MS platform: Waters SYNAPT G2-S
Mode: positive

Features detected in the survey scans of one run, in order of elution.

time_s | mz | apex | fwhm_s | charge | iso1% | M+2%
544 | 910.708 | 3.9e2 | 28 | - | - | -
544 | 451.325 | 3.9e2 | 18 | - | - | -
544 | 397.294 | 3.8e2 | 10 | - | - | -
544 | 103.076 | 3.5e2 | 15 | - | - | -
545 | 270.279 | 5.8e3 | 4 | - | - | -
545 | 282.279 | 1.7e3 | 4 | - | - | -
545 | 788.610 | 1.4e3 | 4 | - | - | -
545 | 441.297 | 1.0e3 | 23 | - | - | -
545 | 953.734 | 5.9e2 | 15 | - | - | -
545 | 776.530 | 4.8e2 | 7 | 1 | 72 | -
546 | 357.242 | 9.8e2 | 8 | - | - | -
546 | 818.602 | 9.5e2 | 9 | 1 | 53 | -
546 | 510.399 | 6.9e2 | 4 | - | - | -
546 | 421.225 | 6.4e2 | 12 | - | - | -
546 | 726.543 | 5.5e2 | 3 | - | - | -
546 | 686.550 | 5.3e2 | 10 | - | - | -
546 | 383.315 | 5.2e2 | 9 | - | - | -
546 | 688.523 | 4.9e2 | 15 | - | - | -
546 | 822.753 | 4.7e2 | 7 | - | - | -
546 | 251.046 | 4.7e2 | 9 | - | - | -
548 | 792.589 | 6.9e3 | 6 | 1 | 51 | 17
548 | 459.178 | 6.5e3 | 5 | - | - | -
548 | 443.205 | 6.4e3 | 3 | - | - | -
548 | 503.205 | 4.9e3 | 5 | - | - | -
548 | 363.310 | 4.4e3 | 8 | 1 | 33 | -
548 | 487.230 | 3.9e3 | 5 | - | - | -
548 | 319.284 | 2.6e3 | 5 | 1 | 14 | -
548 | 279.093 | 2.3e3 | 269 | - | - | -
548 | 519.179 | 2.1e3 | 4 | - | - | -
548 | 814.571 | 1.9e3 | 6 | 1 | 69 | -
548 | 341.266 | 1.6e3 | 6 | - | - | -
548 | 531.257 | 1.6e3 | 10 | - | - | -
548 | 380.337 | 1.5e3 | 4 | - | - | -
548 | 325.212 | 1.4e3 | 5 | - | - | -
548 | 544.456 | 1.3e3 | 6 | - | - | -
548 | 830.547 | 1.3e3 | 7 | - | - | -
548 | 385.292 | 1.2e3 | 8 | - | - | -
548 | 395.206 | 1.2e3 | 9 | 1 | 18 | -
548 | 415.153 | 1.0e3 | 10 | - | - | -
548 | 691.507 | 9.7e2 | 4 | - | - | -
548 | 516.429 | 9.7e2 | 6 | - | - | -
548 | 357.238 | 9.2e2 | 7 | - | - | -
548 | 386.399 | 8.0e2 | 6 | - | - | -
548 | 733.555 | 7.7e2 | 8 | - | - | -
548 | 796.737 | 7.1e2 | 7 | - | - | -
548 | 236.168 | 7.0e2 | 9 | - | - | -
548 | 399.251 | 7.0e2 | 8 | - | - | -
548 | 686.559 | 6.2e2 | 6 | - | - | -
548 | 839.288 | 5.6e2 | 38 | - | - | -
548 | 484.253 | 5.6e2 | 19 | - | - | -
548 | 373.121 | 5.1e2 | 8 | - | - | -
548 | 549.229 | 5.0e2 | 5 | - | - | -
548 | 548.235 | 5.0e2 | 9 | - | - | -
548 | 649.480 | 4.7e2 | 10 | - | - | -
548 | 747.570 | 4.7e2 | 19 | - | - | -
548 | 187.126 | 4.5e2 | 12 | - | - | -
548 | 357.147 | 3.9e2 | 11 | - | - | -
548 | 526.392 | 3.7e2 | 11 | - | - | -
549 | 644.493 | 1.4e3 | 7 | 1 | 28 | -
549 | 451.302 | 1.1e3 | 5 | - | - | -
549 | 411.394 | 8.7e2 | 10 | - | - | -
549 | 376.319 | 7.0e2 | 5 | - | - | -
549 | 882.691 | 6.4e2 | 19 | - | - | -
549 | 466.373 | 4.9e2 | 6 | - | - | -
549 | 689.528 | 4.6e2 | 12 | - | - | -
549 | 494.348 | 4.0e2 | 19 | - | - | -
549 | 650.484 | 3.7e2 | 5 | - | - | -
549 | 843.684 | 3.5e2 | 15 | - | - | -
550 | 600.466 | 1.7e3 | 9 | 1 | 36 | -
550 | 521.380 | 1.5e3 | 16 | - | - | -
550 | 838.660 | 9.4e2 | 21 | - | - | -
550 | 591.216 | 8.1e2 | 13 | 1 | 38 | -
550 | 350.254 | 7.4e2 | 23 | - | - | -
550 | 607.455 | 7.2e2 | 6 | - | - | -
550 | 517.372 | 6.8e2 | 5 | - | - | -
550 | 701.519 | 6.3e2 | 7 | - | - | -
550 | 463.301 | 6.3e2 | 7 | - | - | -
550 | 326.381 | 5.4e2 | 8 | - | - | -
550 | 776.539 | 5.4e2 | 16 | - | - | -
550 | 801.691 | 5.2e2 | 7 | - | - | -
550 | 499.371 | 4.6e2 | 8 | - | - | -
550 | 477.358 | 4.2e2 | 8 | - | - | -
550 | 417.240 | 3.8e2 | 30 | - | - | -
551 | 468.389 | 3.0e3 | 9 | 1 | 22 | -
551 | 556.441 | 2.6e3 | 9 | 1 | 35 | -
551 | 325.271 | 2.3e3 | 5 | - | - | -
551 | 547.231 | 2.1e3 | 9 | - | - | -
551 | 424.363 | 1.7e3 | 10 | 1 | 32 | -
551 | 591.257 | 1.6e3 | 8 | - | - | -
551 | 575.283 | 1.0e3 | 6 | - | - | -
551 | 445.292 | 1.0e3 | 9 | - | - | -
551 | 451.362 | 9.6e2 | 7 | 1 | 41 | -
551 | 563.204 | 8.7e2 | 8 | - | - | -
551 | 489.317 | 8.6e2 | 11 | 1 | 26 | -
551 | 533.342 | 7.5e2 | 6 | - | - | -
551 | 429.319 | 7.4e2 | 9 | - | - | -
551 | 635.285 | 7.2e2 | 6 | - | - | -
551 | 401.264 | 6.8e2 | 9 | - | - | -
551 | 473.346 | 6.3e2 | 9 | - | - | -
551 | 495.390 | 5.7e2 | 8 | - | - | -
